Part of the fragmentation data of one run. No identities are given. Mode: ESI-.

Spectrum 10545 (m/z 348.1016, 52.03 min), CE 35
207.0520[100]
304.0167[81]

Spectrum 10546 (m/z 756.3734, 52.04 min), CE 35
304.0434[40]
347.1189[8]
347.8737[100]
701.4706[44]
702.5828[26]
717.4332[10]

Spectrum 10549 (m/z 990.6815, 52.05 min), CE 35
451.5146[47]
469.3760[23]
582.3942[18]
630.0579[12]
680.5906[21]
806.4519[13]
833.8862[22]
843.6708[14]
970.5438[100]

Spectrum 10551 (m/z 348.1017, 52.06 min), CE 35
207.0512[100]
304.0755[78]

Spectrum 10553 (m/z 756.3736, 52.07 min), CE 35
293.3083[4]
304.1695[38]
347.3629[24]
348.0584[100]
701.5142[37]
702.5759[22]
717.2197[10]
718.4433[3]
719.3265[3]
737.3824[3]

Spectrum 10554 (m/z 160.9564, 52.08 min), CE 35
124.9270[100]

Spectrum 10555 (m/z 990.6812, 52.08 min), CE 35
531.3262[11]
581.6617[4]
582.7001[7]
894.2899[4]
912.1932[8]
947.1169[5]
954.7606[9]
960.5253[8]
970.4730[100]
972.2511[57]

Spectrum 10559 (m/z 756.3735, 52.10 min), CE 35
304.0512[45]
347.9018[100]
701.5115[46]
702.7043[15]
717.3878[12]
718.1904[3]
738.2785[3]

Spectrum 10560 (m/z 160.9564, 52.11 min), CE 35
125.0352[100]

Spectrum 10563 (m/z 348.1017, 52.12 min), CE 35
207.0409[100]
304.0702[79]

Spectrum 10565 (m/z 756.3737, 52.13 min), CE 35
304.2390[44]
347.2349[8]
347.9491[100]
701.5604[64]
702.5975[29]
710.8220[4]
711.9598[3]
717.2687[12]
718.0690[5]
719.2472[4]

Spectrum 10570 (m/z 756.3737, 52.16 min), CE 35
293.2708[2]
304.0879[37]
347.2739[18]
347.9085[100]
701.5037[31]
702.6194[20]
717.2798[6]

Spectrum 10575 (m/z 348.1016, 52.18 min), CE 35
207.0464[100]
304.1085[87]

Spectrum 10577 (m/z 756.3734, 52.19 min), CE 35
304.2050[34]
347.9146[100]
701.5842[47]
702.5455[17]
717.6964[7]
718.8920[4]
738.1506[3]

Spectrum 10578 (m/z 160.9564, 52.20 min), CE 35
124.9776[100]

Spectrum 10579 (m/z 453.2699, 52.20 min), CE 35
407.2865[100]
434.8899[6]

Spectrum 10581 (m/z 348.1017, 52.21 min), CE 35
207.0241[100]
304.0766[75]

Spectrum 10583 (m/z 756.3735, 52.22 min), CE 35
304.1291[43]
347.3865[27]
348.0453[100]
701.5095[38]
702.6113[29]
717.3253[9]
719.2042[2]

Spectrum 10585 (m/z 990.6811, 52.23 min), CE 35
607.2234[16]
659.6796[36]
759.9209[25]
918.2040[25]
947.0150[22]
954.4879[27]
970.2010[100]
970.8184[28]
971.4763[29]
972.5906[33]

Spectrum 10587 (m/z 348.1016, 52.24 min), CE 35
207.0609[100]
304.0709[83]

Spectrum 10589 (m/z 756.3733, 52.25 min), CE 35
304.0101[36]
347.8406[100]
701.5235[34]
702.6492[15]
717.3842[3]
738.4242[3]

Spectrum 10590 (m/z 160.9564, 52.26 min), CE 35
124.9816[100]

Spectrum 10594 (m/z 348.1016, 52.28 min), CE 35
207.0948[100]
304.0591[81]

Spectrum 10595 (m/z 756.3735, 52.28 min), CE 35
304.0587[34]
347.8246[100]
700.6498[5]
701.5713[27]
702.6046[16]
717.2914[5]
719.5978[3]

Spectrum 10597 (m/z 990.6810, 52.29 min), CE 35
452.3090[16]
597.3064[10]
659.5117[7]
807.3000[10]
926.4127[7]
932.2322[8]
954.1628[12]
970.4592[100]
971.9150[24]
972.7499[16]

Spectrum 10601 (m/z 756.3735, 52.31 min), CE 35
304.1294[37]
347.3563[15]
347.9702[100]
699.5861[3]
701.5007[36]
702.6237[31]
717.4378[11]

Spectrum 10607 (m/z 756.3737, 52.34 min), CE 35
304.0407[36]
347.7875[100]
699.4664[3]
701.6010[35]
702.6190[12]
717.2178[7]
719.4702[3]

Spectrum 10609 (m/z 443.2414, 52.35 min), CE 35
139.0252[3]
219.1120[4]
220.8523[21]
292.8111[4]
314.2026[3]
326.3964[4]
387.2915[4]
393.4537[4]
407.2739[100]
425.3282[7]

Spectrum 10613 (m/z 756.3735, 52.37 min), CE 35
304.1586[53]
348.1035[100]
479.1993[3]
497.2010[3]
700.6832[7]
701.5949[61]
702.5134[32]
717.5540[8]
718.2455[3]
719.5151[4]

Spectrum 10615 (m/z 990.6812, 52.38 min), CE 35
659.4716[10]
660.1624[26]
759.7413[16]
834.3325[9]
876.9320[10]
954.5737[19]
970.6274[100]
971.8068[16]
972.8115[30]
974.0364[15]

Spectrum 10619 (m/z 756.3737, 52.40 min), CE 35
304.0851[35]
347.9171[100]
701.6373[39]
702.6144[19]
718.6215[2]

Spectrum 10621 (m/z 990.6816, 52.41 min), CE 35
581.5607[10]
730.7772[10]
743.0701[13]
759.9652[13]
895.1638[14]
898.2268[6]
938.8151[18]
946.9686[16]
970.4241[100]
971.9069[73]

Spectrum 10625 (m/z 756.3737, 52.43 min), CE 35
304.1891[36]
347.2313[6]
347.9923[100]
701.5345[35]
702.5057[24]
716.9372[3]
717.6486[2]
718.4470[3]

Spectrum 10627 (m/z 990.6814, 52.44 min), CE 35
493.2580[21]
606.6262[15]
729.9290[18]
894.6544[13]
898.0508[11]
954.5726[35]
969.9287[50]
970.6602[100]
972.2404[68]
974.0852[20]

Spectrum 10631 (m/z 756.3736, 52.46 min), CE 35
304.1364[39]
347.8620[100]
683.6904[4]
701.5794[35]
702.6245[19]
716.8383[2]
717.4595[9]

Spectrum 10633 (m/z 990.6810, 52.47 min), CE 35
469.2214[14]
524.3457[19]
659.4951[10]
660.3540[10]
859.6564[9]
932.4755[10]
954.9031[39]
970.5553[81]
971.8422[100]
972.6738[16]

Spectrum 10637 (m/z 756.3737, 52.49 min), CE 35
304.0679[38]
347.1921[10]
347.9862[100]
699.4949[3]
701.5709[47]
702.7086[21]
711.4453[3]
717.2985[9]
719.3284[3]
738.2709[3]

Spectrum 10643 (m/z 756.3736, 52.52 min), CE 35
304.0532[42]
347.0167[9]
347.8912[100]
407.8287[2]
701.5426[35]
702.6203[22]
717.4272[12]
719.4525[2]
738.2677[2]

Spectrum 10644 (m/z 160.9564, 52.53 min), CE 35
125.0529[100]

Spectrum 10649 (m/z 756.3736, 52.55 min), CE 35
304.0950[50]
347.3739[35]
347.9973[100]
701.6280[68]
702.6125[26]
717.4882[6]
718.5530[4]
719.5418[3]
720.1616[3]
738.2964[3]

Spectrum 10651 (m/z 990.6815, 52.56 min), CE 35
582.1801[8]
660.5995[14]
665.8089[9]
872.6392[8]
932.3374[25]
942.3057[15]
954.6969[13]
970.6028[100]
971.8466[100]
972.7161[23]

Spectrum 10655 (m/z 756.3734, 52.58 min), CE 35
304.0271[36]
347.7962[100]
683.8087[2]
701.5447[35]
702.6303[16]
717.3157[7]
718.7291[2]
719.4805[2]

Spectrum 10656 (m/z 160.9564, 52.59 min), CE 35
125.0286[100]

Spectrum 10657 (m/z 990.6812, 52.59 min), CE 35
469.3591[22]
517.7717[20]
582.5039[16]
807.5811[16]
877.8422[19]
947.6836[26]
970.2269[77]
970.8469[100]
971.8597[63]
972.8972[21]

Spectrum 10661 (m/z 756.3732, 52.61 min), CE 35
304.0556[41]
347.1905[13]
347.8801[100]
684.0459[5]
701.4822[43]
702.5015[25]
717.0131[5]
718.3006[2]
719.2443[3]
737.5853[2]

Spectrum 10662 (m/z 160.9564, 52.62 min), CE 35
124.9587[100]

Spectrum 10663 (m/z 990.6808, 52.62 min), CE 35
622.1366[15]
716.3589[10]
872.8585[14]
891.5261[11]
932.1250[14]
933.6740[22]
938.6368[9]
957.2705[11]
970.2051[100]
970.8485[57]

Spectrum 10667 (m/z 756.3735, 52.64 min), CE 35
304.1375[39]
347.2992[18]
347.9852[100]
701.5247[50]
702.5462[24]
717.3470[7]
718.8340[6]
719.8503[4]

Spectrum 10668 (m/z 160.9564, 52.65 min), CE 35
125.0237[100]

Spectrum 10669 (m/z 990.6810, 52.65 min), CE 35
372.2649[12]
581.1315[17]
660.0062[29]
665.0497[11]
736.3232[21]
779.0311[8]
936.3187[10]
954.5400[18]
970.7139[100]
971.8157[37]

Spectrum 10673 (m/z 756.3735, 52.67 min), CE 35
304.1182[43]
347.3231[18]
347.9947[100]
479.1452[2]
700.9976[11]
701.6075[56]
702.5694[30]
717.4537[9]
718.6259[3]
719.7757[2]

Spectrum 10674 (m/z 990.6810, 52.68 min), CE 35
389.3705[5]
409.4956[8]
581.7742[7]
839.8506[10]
902.7148[5]
932.5564[7]
954.6805[14]
970.4626[100]
971.9796[23]
972.7788[13]

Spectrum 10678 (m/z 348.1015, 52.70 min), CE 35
207.0275[100]
304.0724[76]

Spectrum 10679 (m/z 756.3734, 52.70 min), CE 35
304.1265[39]
347.9064[100]
683.5676[4]
699.6490[4]
701.5714[44]
702.6834[21]
717.2708[5]

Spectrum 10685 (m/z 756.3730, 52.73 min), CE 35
304.0836[41]
347.2471[10]
348.0012[100]
701.5521[60]
702.6164[22]
717.2999[13]
719.2718[3]

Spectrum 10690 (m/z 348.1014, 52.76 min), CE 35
207.0822[100]
304.0209[82]

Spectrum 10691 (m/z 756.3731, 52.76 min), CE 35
304.1149[44]
347.2327[18]
347.9570[100]
701.5504[48]
702.6289[29]
717.3056[8]
718.1564[2]
719.3996[5]
737.8987[2]

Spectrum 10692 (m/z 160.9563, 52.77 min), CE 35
125.0051[100]

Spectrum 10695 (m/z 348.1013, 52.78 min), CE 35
207.0877[100]
304.0204[85]

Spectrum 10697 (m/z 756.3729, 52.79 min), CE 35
304.1813[38]
347.4126[25]
348.0540[100]
701.4571[57]
702.4813[29]
717.3339[9]
738.2053[3]

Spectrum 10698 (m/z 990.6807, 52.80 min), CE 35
457.5424[15]
498.0438[32]
605.6382[32]
660.4473[19]
791.8289[14]
881.9042[45]
896.7179[16]
913.1788[14]
970.5681[100]
972.2029[41]

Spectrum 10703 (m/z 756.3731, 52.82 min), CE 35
304.1248[63]
347.3677[17]
348.0528[100]
701.4933[62]
702.5606[35]
717.3216[7]
718.3301[2]
719.2291[5]

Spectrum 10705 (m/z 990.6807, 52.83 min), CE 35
278.2922[14]
605.1962[12]
660.3876[12]
790.3727[26]
945.6077[13]
954.3748[12]
969.8816[32]
970.6311[100]
972.6504[56]

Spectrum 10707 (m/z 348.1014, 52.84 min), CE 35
207.0846[100]
304.1052[87]

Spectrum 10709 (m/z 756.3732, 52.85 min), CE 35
304.1133[42]
347.1691[13]
347.9360[100]
701.5728[42]
702.6038[21]
717.4380[4]
718.7313[3]
738.3456[2]

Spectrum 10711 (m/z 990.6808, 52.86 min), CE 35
582.1151[9]
659.8951[16]
688.7085[7]
759.8452[10]
875.8357[13]
878.2595[9]
919.0817[10]
954.4240[11]
970.4688[100]
972.1349[55]

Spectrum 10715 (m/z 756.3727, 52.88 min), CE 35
304.1404[35]
347.2178[7]
347.9147[100]
701.5627[48]
702.5693[22]
717.4262[8]
737.6666[2]

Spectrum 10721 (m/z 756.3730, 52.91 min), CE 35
304.1714[43]
347.8599[100]
501.5542[2]
699.6400[3]
701.5725[47]
702.5751[21]
717.4804[12]
719.2897[4]

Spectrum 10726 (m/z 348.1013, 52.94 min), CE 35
207.1622[100]
304.1185[76]

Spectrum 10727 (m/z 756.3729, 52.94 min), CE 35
304.0602[53]
347.8636[100]
699.5344[2]
701.5336[45]
702.6599[19]
717.2654[7]

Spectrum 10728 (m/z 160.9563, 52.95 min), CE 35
124.9985[100]

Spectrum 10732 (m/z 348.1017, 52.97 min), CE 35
207.0692[100]
304.0464[80]

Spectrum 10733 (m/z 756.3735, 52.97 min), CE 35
304.0993[41]
347.8714[100]
701.5390[42]
702.6642[20]
717.1686[7]

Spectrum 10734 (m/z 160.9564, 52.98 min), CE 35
125.0535[100]

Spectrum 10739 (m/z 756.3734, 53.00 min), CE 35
304.1207[44]
347.2014[10]
347.9846[100]
700.8619[3]
701.5789[39]
702.6139[13]
717.3826[6]
738.0588[4]
739.4689[2]

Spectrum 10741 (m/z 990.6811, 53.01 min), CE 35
459.4161[13]
482.1496[10]
660.2996[59]
970.6654[100]
972.2971[83]
990.6744[65]

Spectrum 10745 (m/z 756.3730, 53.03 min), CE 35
304.0938[51]
347.3464[21]
348.0318[100]
501.3751[2]
701.5540[54]
702.6053[29]
717.4466[10]
718.6819[8]
719.5267[3]

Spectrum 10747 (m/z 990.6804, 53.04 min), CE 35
469.3864[10]
535.7246[15]
582.3311[26]
842.5355[15]
936.4954[11]
954.5017[18]
970.1614[23]
970.7751[100]
971.5922[14]
972.3932[68]

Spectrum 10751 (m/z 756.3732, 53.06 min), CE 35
304.1184[43]
347.3494[15]
347.9729[100]
701.5602[49]
702.5305[22]
717.3860[7]
718.0952[3]
719.4368[4]

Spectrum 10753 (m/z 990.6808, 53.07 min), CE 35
737.1448[20]
831.2386[4]
867.4025[15]
954.6448[9]
958.5444[19]
970.4446[100]
972.0497[7]
972.6742[29]

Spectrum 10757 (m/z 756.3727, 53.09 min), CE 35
304.1108[35]
347.1915[12]
347.9724[100]
701.4686[56]
702.4966[29]
717.3443[7]

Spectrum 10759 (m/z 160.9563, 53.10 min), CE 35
125.0573[100]

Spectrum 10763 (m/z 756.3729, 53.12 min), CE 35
304.0970[48]
347.2947[24]
347.9812[100]
699.6485[2]
701.5327[43]
702.5436[28]
717.1258[11]
719.3168[3]
737.9880[4]

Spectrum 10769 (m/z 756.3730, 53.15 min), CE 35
304.0593[28]
347.8835[100]
348.8025[2]
699.4848[3]
701.5949[43]
702.5496[20]
717.4777[7]
720.4438[4]

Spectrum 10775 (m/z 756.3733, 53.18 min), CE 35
304.1010[40]
347.8624[100]
683.6208[4]
700.8831[9]
701.5901[41]
702.5420[31]
717.2840[7]
719.3334[2]
738.2883[4]

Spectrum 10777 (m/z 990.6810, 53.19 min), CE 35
568.2211[7]
660.4149[5]
700.6487[5]
806.9806[6]
911.7949[16]
924.5410[9]
931.6910[7]
954.7283[17]
970.5090[100]
971.7731[17]

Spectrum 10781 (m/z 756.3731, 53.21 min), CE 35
304.1852[33]
347.8367[100]
700.9685[3]
701.6566[43]
702.6948[18]
717.2383[7]
718.2441[4]

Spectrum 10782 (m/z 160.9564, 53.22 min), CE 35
125.0135[100]

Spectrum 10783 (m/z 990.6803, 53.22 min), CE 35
530.4282[11]
582.1186[14]
932.3549[30]
939.0143[16]
954.7588[36]
970.7942[100]
972.4238[37]

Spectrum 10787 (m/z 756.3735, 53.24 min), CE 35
304.1716[43]
347.9102[100]
701.5390[53]
702.6046[33]
717.3875[10]
718.6121[2]

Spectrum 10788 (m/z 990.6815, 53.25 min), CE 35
581.5051[11]
659.6153[9]
760.5953[11]
808.6824[9]
812.7012[5]
874.6201[9]
970.4548[100]
972.2415[8]
973.0320[49]

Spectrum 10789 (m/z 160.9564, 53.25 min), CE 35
125.0424[100]

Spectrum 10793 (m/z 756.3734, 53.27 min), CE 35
304.1440[44]
347.3657[30]
348.0131[100]
699.4896[4]
701.5522[54]
702.4247[46]
713.4673[2]
717.1974[13]
719.1784[2]
740.2792[2]

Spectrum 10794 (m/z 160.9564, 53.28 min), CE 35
125.0306[100]

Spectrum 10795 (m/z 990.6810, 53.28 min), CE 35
585.2935[13]
630.1987[12]
740.1216[9]
805.4271[10]
806.6195[13]
932.2150[13]
947.1887[11]
948.6479[17]
970.3455[100]
972.1074[43]

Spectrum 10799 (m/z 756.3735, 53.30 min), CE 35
304.1653[41]
347.3602[15]
347.9739[100]
660.2876[2]
701.5502[47]
702.6212[29]
717.3899[12]
718.2083[2]
719.5851[4]

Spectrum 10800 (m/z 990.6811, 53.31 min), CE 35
623.3302[5]
660.4431[7]
876.0911[8]
932.3513[14]
946.1323[8]
954.2286[8]
954.8682[13]
970.6594[100]
971.7592[22]
973.7446[5]

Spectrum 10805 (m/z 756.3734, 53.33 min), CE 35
304.2046[38]
347.8476[100]
699.5383[3]
701.5698[51]
702.5285[23]
717.3846[12]
718.5178[3]

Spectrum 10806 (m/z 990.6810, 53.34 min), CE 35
660.4887[31]
804.4515[9]
905.7437[8]
918.5951[11]
944.8854[10]
954.5046[54]
955.1270[7]
970.1692[74]
970.8606[100]
971.7664[30]

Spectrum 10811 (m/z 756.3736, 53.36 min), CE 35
304.1802[50]
348.0815[100]
699.8952[2]
701.5103[71]
702.5596[36]
714.3230[2]
717.3615[17]
718.3969[5]
719.3135[3]

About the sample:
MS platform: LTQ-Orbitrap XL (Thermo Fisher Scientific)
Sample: blank injection
Project: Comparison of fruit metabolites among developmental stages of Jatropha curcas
